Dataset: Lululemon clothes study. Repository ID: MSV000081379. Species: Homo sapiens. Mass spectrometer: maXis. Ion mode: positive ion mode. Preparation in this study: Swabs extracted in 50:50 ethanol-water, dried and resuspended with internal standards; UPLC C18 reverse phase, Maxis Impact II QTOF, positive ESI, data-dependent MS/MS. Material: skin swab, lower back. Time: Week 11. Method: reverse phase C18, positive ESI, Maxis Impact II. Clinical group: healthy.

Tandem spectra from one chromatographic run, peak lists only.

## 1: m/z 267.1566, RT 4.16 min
#m/e I
267.1556 100.0
258.1387 17.0
251.1606 16.0
251.0687 15.5
249.1399 16.0
248.2023 13.5
233.1186 14.5
215.1472 15.5
191.1144 17.0
177.1249 15.0
149.0972 14.0
141.0931 19.0
111.1169 16.0
93.0749 13.5

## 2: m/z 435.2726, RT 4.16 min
#m/e I
435.2708 100.0
433.2594 12.9
433.2214 28.0
418.2832 8.7
417.2511 11.6
316.2434 8.4
295.1736 10.2
225.1545 9.7
181.0523 8.2
177.0560 8.2
161.0634 8.7
157.0724 8.4
135.1163 8.4
95.0507 8.2

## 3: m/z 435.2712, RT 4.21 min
#m/e I
435.2736 100.0
433.2561 20.9
417.2594 11.0
371.2545 10.7
328.2022 7.3
327.7029 8.1
291.1883 10.1
288.1000 7.3
277.1693 7.9
252.1301 7.5
183.1088 7.9
169.1386 7.3
119.0828 7.5
105.0696 8.7

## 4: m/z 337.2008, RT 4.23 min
#m/e I
337.1969 100.0
335.2190 19.6
321.1779 19.6
320.1891 18.5
309.1685 17.3
292.2384 17.3
243.1300 17.9
235.1021 17.9
223.0943 17.3
203.0763 17.9
186.1393 17.3
147.1171 17.9
140.1131 18.5
121.1004 25.0

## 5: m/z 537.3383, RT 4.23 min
#m/e I
537.3406 100.0
535.3237 54.6
521.2557 7.6
519.3219 10.8
503.3324 9.3
477.2627 10.0
465.1269 7.6
463.2690 11.7
357.2341 7.6
317.1080 8.3
249.1328 9.1
244.1185 7.8
157.0874 7.2
153.0947 8.7

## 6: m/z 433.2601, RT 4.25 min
#m/e I
431.2526 37.6
431.1975 34.0
415.2279 70.2
414.2094 27.0
413.2155 34.7
245.1378 100.0
243.1233 46.8
227.1289 27.0
226.0873 34.0
208.0726 29.8
189.1129 31.9
183.0652 35.4
181.0821 27.0
143.0916 31.2

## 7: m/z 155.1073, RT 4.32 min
#m/e I
155.1045 66.2
138.0996 28.4
137.1495 13.7
137.0954 23.5
119.0852 11.8
113.0979 19.1
113.0503 7.8
110.1066 21.1
109.1024 100.0
95.0870 29.4
95.0481 16.2
93.0865 13.2
87.0433 14.7

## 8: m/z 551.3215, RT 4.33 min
#m/e I
551.3184 100.0
549.3718 32.8
549.3047 99.3
548.2980 46.7
536.3401 33.6
531.2959 53.3
515.2964 43.8
433.2255 37.2
359.2474 35.8
335.1790 40.1
286.1195 34.3
251.0816 35.8
225.1488 38.7
184.0689 41.6

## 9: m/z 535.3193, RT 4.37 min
#m/e I
535.3231 100.0
533.3115 43.3
533.2707 17.3
532.3372 18.1
517.3129 17.3
437.2209 15.7
349.2361 17.7
332.1921 23.6
321.1587 18.5
261.1208 17.3
193.1296 15.7
177.0571 20.9
151.0769 16.5
95.0546 16.1

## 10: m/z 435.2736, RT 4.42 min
#m/e I
435.2729 100.0
433.2570 54.3
426.2476 17.4
417.2645 20.4
401.2504 19.1
334.2243 15.6
333.2021 26.1
279.1608 16.1
227.1299 23.5
211.1352 18.7
171.1180 30.0
167.0692 17.8
136.0927 17.4
97.1062 17.0

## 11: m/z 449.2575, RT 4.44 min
#m/e I
449.2543 100.0
447.2848 40.1
447.2371 43.8
431.2079 25.9
416.2289 24.7
273.1274 25.9
247.1269 30.9
246.1543 22.2
243.1825 24.7
177.0583 22.8
155.0645 22.8
139.0506 37.6
132.1052 25.3
116.0703 24.1

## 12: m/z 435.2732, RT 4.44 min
#m/e I
435.2714 100.0
433.3194 12.7
433.2538 41.8
401.2654 12.1
399.2395 20.9
255.2298 17.0
249.1126 12.1
209.0814 13.7
193.1221 13.4
184.0715 14.1
175.1108 12.4
116.0769 12.1
113.0648 13.1
90.0582 12.7

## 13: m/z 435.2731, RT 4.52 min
#m/e I
435.2719 100.0
433.2584 12.7
433.2178 9.3
417.2593 2.3
415.2571 2.4
415.2203 2.4
381.2865 3.1
363.1378 2.5
313.1699 2.2
276.1392 2.5
245.1432 3.5
227.1324 2.7
221.1314 2.9
167.1005 2.2

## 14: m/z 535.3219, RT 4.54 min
#m/e I
535.3203 100.0
533.3048 58.7
508.3674 12.8
497.2835 12.1
415.2239 13.4
351.1963 12.8
283.1458 13.1
277.1030 16.1
267.1559 22.9
263.1104 17.4
227.1309 15.4
156.1081 14.4
145.0808 13.1
97.0630 11.8

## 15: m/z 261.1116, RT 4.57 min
#m/e I
261.1087 100.0
242.1930 14.3
227.1759 7.8
221.0731 13.9
217.0645 11.3
214.1550 14.8
208.1361 10.9
205.1218 14.3
191.1363 9.1
181.0851 13.5
173.0902 9.6
136.0553 8.7
115.0642 10.0
105.0695 11.7

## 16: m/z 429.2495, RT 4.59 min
#m/e I
429.2457 100.0
427.1586 42.2
413.2449 44.0
396.2836 42.2
395.2859 54.3
395.2412 52.6
394.1988 61.2
393.2583 37.1
378.2279 30.2
275.1286 34.5
133.0602 35.4
109.1002 50.0
89.0613 30.2
83.0471 29.3

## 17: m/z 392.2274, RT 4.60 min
#m/e I
392.2296 14.2
373.2405 4.6
337.2231 4.4
327.1475 4.7
295.2292 5.7
293.2201 7.8
293.2016 4.8
239.1129 4.4
191.1115 4.3
165.0906 7.2
125.0938 6.4
114.0633 11.7
113.0601 100.0
99.0764 4.4

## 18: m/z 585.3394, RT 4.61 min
#m/e I
585.3365 89.5
583.3184 25.7
583.2430 25.2
431.1370 16.7
397.2278 20.5
375.2014 17.6
371.2142 21.9
314.2665 18.1
281.1651 20.0
255.1746 17.1
216.1229 100.0
203.1414 21.9
153.0870 16.7
133.1143 19.0

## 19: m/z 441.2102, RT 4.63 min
#m/e I
441.2090 100.0
439.2244 23.3
423.2476 10.1
355.1706 6.7
279.1952 9.1
243.0958 7.1
218.1045 7.7
196.1020 7.1
195.0270 6.7
181.1185 12.1
161.1316 9.5
125.0938 6.9
111.0832 6.5
91.0589 7.3

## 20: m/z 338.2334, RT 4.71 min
#m/e I
338.2321 99.0
336.2123 26.9
320.2149 16.9
319.2266 16.4
245.0901 18.9
225.1335 19.4
224.1260 100.0
224.0769 19.4
217.1526 16.9
209.0738 15.9
197.0764 19.9
168.1272 16.9
168.0686 27.9
98.1075 15.9

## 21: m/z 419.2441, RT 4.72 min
#m/e I
417.2626 100.0
399.2530 76.1
356.2559 80.5
343.1883 80.5
316.1510 69.6
307.2070 89.1
265.1575 69.6
263.0603 84.8
235.1264 84.8
222.1048 76.1
181.0690 73.9
179.1047 78.3
133.0684 73.9
99.0475 87.0

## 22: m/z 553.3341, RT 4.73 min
#m/e I
551.3199 100.0
538.3458 15.7
451.2703 15.7
411.2386 14.5
336.1812 16.1
335.1846 33.7
251.1286 44.3
245.1360 15.7
235.1521 21.6
227.1639 19.2
203.1046 16.1
196.0991 15.3
125.0871 15.3
123.0773 17.3

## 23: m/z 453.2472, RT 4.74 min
#m/e I
453.2444 100.0
451.2668 22.5
436.1418 11.2
435.2326 15.7
406.2455 10.1
351.2251 16.3
247.1657 10.4
210.1575 11.2
201.0688 10.1
174.0869 11.2
159.1128 15.7
125.0980 12.1
99.0445 10.1
97.0993 12.1

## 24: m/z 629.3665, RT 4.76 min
#m/e I
629.3613 100.0
627.2980 21.8
611.3636 27.4
587.3548 49.2
586.3549 94.0
550.3181 22.9
473.2492 27.1
441.2523 21.4
425.2144 23.7
416.2709 27.8
398.2610 33.1
227.1270 21.8
171.1034 24.4
154.1233 49.2

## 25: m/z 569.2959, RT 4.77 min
#m/e I
569.2904 100.0
567.3593 15.2
567.3083 22.8
567.2589 9.4
566.3724 13.6
550.3313 11.4
518.3195 9.6
517.3134 9.6
395.1941 15.0
381.1823 16.1
251.1217 10.7
227.1785 10.5
207.0655 9.1
175.0421 9.1

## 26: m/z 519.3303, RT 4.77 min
#m/e I
519.3245 100.0
517.3051 27.9
501.3060 10.9
499.1598 12.3
419.2404 14.2
403.2127 13.7
312.2253 12.3
306.1498 10.3
277.1752 24.3
226.1292 10.1
179.0698 10.6
154.1012 11.2
143.1071 13.4
93.0554 11.7

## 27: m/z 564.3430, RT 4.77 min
#m/e I
562.3390 59.5
561.3365 86.5
561.2852 50.5
547.3103 100.0
545.3431 51.7
529.2918 67.4
511.3542 75.3
511.2865 53.9
491.3054 56.2
415.2382 70.8
387.2328 51.7
372.1558 48.3
213.1144 89.9
125.0958 58.4

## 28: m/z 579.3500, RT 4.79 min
#m/e I
579.3509 100.0
577.3346 79.6
561.3414 30.3
463.2563 43.0
421.2527 30.3
395.2006 34.5
359.2484 38.0
335.2113 45.8
265.1415 36.6
227.1289 29.6
189.1120 43.7
181.1281 33.1
177.0877 42.3
110.0697 31.7

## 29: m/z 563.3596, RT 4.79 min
#m/e I
563.3537 100.0
561.3371 65.7
545.3370 20.7
544.3945 16.5
543.3274 21.1
529.3025 19.8
527.3106 16.5
511.2989 24.8
447.2740 16.5
351.1699 16.9
337.1904 18.2
307.1898 16.5
292.1889 17.4
227.1272 25.2

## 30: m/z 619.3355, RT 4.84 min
#m/e I
617.3624 100.0
601.3546 56.2
601.3202 62.5
599.3386 53.1
581.3265 63.6
545.3776 51.0
415.2316 47.9
413.1816 58.3
403.2275 43.8
401.2141 51.0
373.2106 43.8
245.1373 50.0
227.1271 73.9
189.1089 56.2

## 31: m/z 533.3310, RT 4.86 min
#m/e I
531.2933 51.4
515.3196 62.9
478.3332 46.7
387.2368 89.5
374.2211 64.8
373.2259 65.7
369.2335 76.2
355.2073 49.5
336.1873 50.5
245.1439 60.9
227.1261 47.6
217.1415 74.3
184.0728 100.0
125.0960 61.9

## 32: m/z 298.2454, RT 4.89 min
#m/e I
296.2461 28.4
282.2322 29.3
281.1994 29.3
279.2314 100.0
279.1951 53.2
261.2007 28.4
219.1356 29.3
187.1491 39.5
181.0829 28.4
171.1026 28.4
163.0818 27.5
155.1147 29.3
119.0830 33.9
111.1192 29.3

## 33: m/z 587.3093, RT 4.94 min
#m/e I
585.3637 35.6
585.3215 88.3
584.3088 100.0
571.3412 39.9
432.2389 27.0
415.2277 40.5
385.2130 29.4
379.2212 28.2
352.1701 30.1
291.1949 35.0
262.1146 49.7
245.1401 51.5
227.1282 46.6
225.0892 27.0

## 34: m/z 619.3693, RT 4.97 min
#m/e I
619.3777 100.0
617.3585 99.1
601.3488 63.6
583.3316 55.5
431.2661 69.1
415.2357 46.4
413.2531 58.2
387.2376 42.7
379.2086 40.0
245.1359 48.2
230.2479 44.6
227.1276 97.3
189.1177 42.7
151.1073 38.2

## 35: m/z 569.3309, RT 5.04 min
#m/e I
569.3265 100.0
567.3473 15.9
410.2191 18.9
409.2199 12.7
381.2237 17.4
275.2102 14.0
267.1516 12.0
245.1357 16.7
229.1428 9.9
227.1297 12.0
177.0926 9.9
155.0892 10.9
146.0270 9.7
124.0778 9.9

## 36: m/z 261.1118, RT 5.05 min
#m/e I
261.1093 100.0
244.2082 12.5
243.1854 15.1
227.1609 13.5
227.1335 13.5
225.1507 11.5
225.1091 11.5
209.1282 17.7
163.0734 15.1
151.0999 16.1
133.0452 13.0
127.1085 12.5
110.9634 10.9
101.0524 13.5

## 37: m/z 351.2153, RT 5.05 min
#m/e I
351.2121 100.0
349.1907 20.8
341.1322 25.1
334.1577 20.1
333.6737 25.8
252.0915 24.5
242.1461 21.4
197.1208 20.1
195.1073 20.1
161.1287 20.8
159.1153 21.4
121.0617 25.8
109.0626 20.8
97.0686 22.0

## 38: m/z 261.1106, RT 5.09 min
#m/e I
261.1097 100.0
246.1797 11.7
245.1809 8.3
243.1582 8.3
227.1612 7.2
225.1487 6.8
209.1202 18.2
207.1722 14.0
199.1706 7.6
163.1172 11.7
157.0975 9.5
149.1411 9.5
129.0923 10.6
110.1074 7.6

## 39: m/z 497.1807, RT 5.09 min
#m/e I
497.1808 100.0
495.2870 42.7
461.2507 17.7
445.3660 16.4
381.0938 25.9
329.2008 16.8
251.2077 15.1
234.0880 23.3
185.1356 19.0
177.1435 15.1
164.1463 16.8
133.0893 14.7
109.0646 16.8
95.0577 16.4

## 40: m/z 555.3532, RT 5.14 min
#m/e I
555.3469 97.3
553.3270 99.1
537.3478 43.6
537.3060 45.5
519.3289 37.3
505.3526 49.1
456.3129 39.1
423.2182 35.4
293.2129 70.0
273.1852 37.3
227.1301 100.0
215.1442 34.5
189.1120 54.5
167.1064 39.1

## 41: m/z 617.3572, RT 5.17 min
#m/e I
617.3664 100.0
615.3497 81.7
614.3265 35.7
599.3347 57.1
582.3334 41.3
415.2297 75.4
411.2363 58.7
349.2172 38.9
303.1821 37.3
245.1402 40.5
227.1273 96.0
189.1151 42.1
184.0883 34.9
171.1048 35.7

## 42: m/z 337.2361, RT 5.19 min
#m/e I
337.2324 100.0
320.2397 12.2
319.2818 12.2
251.2010 12.2
240.1148 15.4
222.0751 13.1
213.1071 11.8
195.1354 14.9
177.0902 14.0
167.0341 11.8
151.1124 18.1
141.1308 14.0
131.0841 17.7
121.1035 11.8

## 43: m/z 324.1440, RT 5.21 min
#m/e I
324.1408 100.0
313.1690 21.3
305.2411 22.1
305.2028 23.5
278.2072 20.6
278.1541 27.9
277.1394 82.4
227.1635 22.1
155.0304 39.0
151.1097 20.6
136.0690 26.5
124.1243 23.5
123.1163 59.6
81.0663 19.8

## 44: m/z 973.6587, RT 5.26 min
#m/e I
951.7962 14.7
888.4912 13.4
558.7845 20.3
431.2865 13.8
411.1948 16.8
400.1526 13.4
372.3329 25.0
371.3228 44.4
331.2092 14.2
318.2992 21.1
317.2005 16.8
269.1518 13.8
268.2645 100.0
133.1007 15.5

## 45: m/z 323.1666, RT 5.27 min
#m/e I
323.1645 100.0
321.2048 19.7
260.1705 20.0
237.0962 11.4
231.1133 10.8
188.0764 17.8
177.0881 14.3
176.0862 17.1
163.0740 11.1
161.0595 20.6
147.0835 10.5
133.0608 10.5
107.0527 17.8
99.0673 14.6

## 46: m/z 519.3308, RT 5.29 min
#m/e I
519.3269 100.0
517.3155 55.7
517.2736 24.8
501.3101 27.5
402.7704 28.2
361.2015 24.2
349.6681 23.5
263.2095 28.9
243.1645 36.9
173.0984 25.5
126.0961 22.8
123.0873 24.2
119.0858 36.9
81.0660 24.2

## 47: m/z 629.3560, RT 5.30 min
#m/e I
627.3782 43.0
627.3392 57.0
611.3372 43.8
595.3778 49.2
469.2415 100.0
442.2545 39.1
441.2448 61.7
387.2407 45.3
369.2274 63.3
245.1422 53.1
227.1288 39.1
225.1140 41.4
189.1095 69.5
165.0937 44.5

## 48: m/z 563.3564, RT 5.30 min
#m/e I
563.3577 100.0
561.3411 62.5
529.3126 20.8
527.3249 20.3
447.2739 34.2
363.2116 33.2
358.1724 19.3
339.2491 19.3
295.1774 19.8
293.9879 19.8
277.1718 25.1
245.1382 33.7
133.0985 19.8
99.0449 20.8

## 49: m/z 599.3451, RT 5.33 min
#m/e I
597.3056 72.6
596.3111 76.2
582.3292 53.6
563.3066 53.6
545.3712 45.2
453.2452 44.0
451.2444 46.4
439.2285 44.0
412.2379 44.0
385.2365 45.2
373.2227 100.0
320.1765 45.2
274.1115 46.4
227.1301 67.9

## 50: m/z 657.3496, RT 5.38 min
#m/e I
469.2436 16.3
451.2309 6.3
345.3188 23.4
344.3159 100.0
341.1161 8.1
340.1136 14.1
339.1107 26.1
338.1076 20.3
337.1063 15.0
326.3046 28.2
309.2988 8.8
308.2948 46.7
278.2835 10.9
227.1279 13.3

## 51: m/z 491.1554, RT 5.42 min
#m/e I
475.1079 20.9
389.0900 4.7
371.0817 8.5
335.1020 10.2
334.0970 100.0
215.0224 4.3
160.9918 5.7
149.0602 20.3
105.0344 11.7

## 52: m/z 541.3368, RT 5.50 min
#m/e I
541.3332 100.0
539.2976 36.3
521.3511 55.8
477.2833 36.3
399.2393 45.1
353.2326 71.7
345.2568 53.1
295.2087 38.1
227.1307 64.6
189.1114 44.2
167.1123 42.5
155.1065 43.4
143.1095 37.2
127.1264 37.2

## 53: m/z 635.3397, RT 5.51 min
#m/e I
635.3419 100.0
633.3600 23.4
633.3239 36.7
632.4400 16.0
618.3826 19.9
537.2555 17.6
476.2404 21.1
439.2669 23.4
401.2161 17.2
351.2143 20.3
337.1024 18.8
293.2023 19.9
245.1367 19.5
227.1217 23.0

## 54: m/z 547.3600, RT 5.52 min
#m/e I
547.3635 100.0
545.3390 60.4
460.3174 20.9
449.2568 20.3
433.2949 20.9
337.1043 67.2
297.2124 23.7
237.1981 19.2
191.1417 19.8
179.1046 32.8
149.0994 20.9
147.0783 19.8
126.0980 19.8
93.0689 19.2

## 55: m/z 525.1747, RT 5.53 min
#m/e I
525.1736 100.0
523.3350 7.9
508.3644 7.4
507.3683 6.3
491.3660 7.1
487.3485 5.8
370.1958 6.0
360.2740 14.1
323.2224 5.8
316.2289 8.8
183.1086 5.7
127.1109 5.7
109.1052 6.0
106.0509 7.3

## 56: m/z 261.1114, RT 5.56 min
#m/e I
261.1092 100.0
259.3172 12.4
259.2782 15.7
245.2272 12.9
245.1475 13.5
243.2757 18.5
243.1049 13.5
241.1805 13.5
227.1217 12.4
180.1857 15.2
173.1373 12.9
147.0638 19.7
143.1084 15.7
134.1087 18.0

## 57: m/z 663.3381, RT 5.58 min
#m/e I
663.3326 100.0
661.3975 58.7
661.3278 24.2
644.3714 19.6
643.4136 26.8
643.3822 27.3
600.4068 26.8
506.2317 19.6
499.7733 19.1
477.2416 24.2
475.2333 23.7
436.2381 18.6
421.2443 23.2
333.1651 24.2

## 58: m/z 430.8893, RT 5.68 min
#m/e I
429.2914 24.1
429.2455 28.1
428.8989 28.1
322.9215 22.4
320.9200 64.4
318.9220 47.7
298.2746 17.8
255.2339 21.8
224.0770 18.4
219.2059 18.4
208.9548 29.3
188.1417 25.3
119.0871 22.4
98.9840 100.0

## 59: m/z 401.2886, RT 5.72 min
#m/e I
401.2878 100.0
354.2477 6.5
305.2847 6.7
298.2916 6.1
283.2862 8.0
282.2817 18.8
277.1789 5.8
277.0976 6.5
271.0791 8.2
263.2347 8.7
180.0735 6.1
143.1489 8.2
121.1013 6.7
95.0894 8.0

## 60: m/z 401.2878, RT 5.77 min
#m/e I
401.2858 100.0
399.3238 19.1
399.2552 14.4
380.2415 13.7
305.2736 25.6
286.1430 11.9
270.2377 13.0
256.1080 11.9
215.1240 13.7
214.1117 13.7
196.0409 12.6
116.0786 16.6
109.1004 14.4
109.0672 13.0
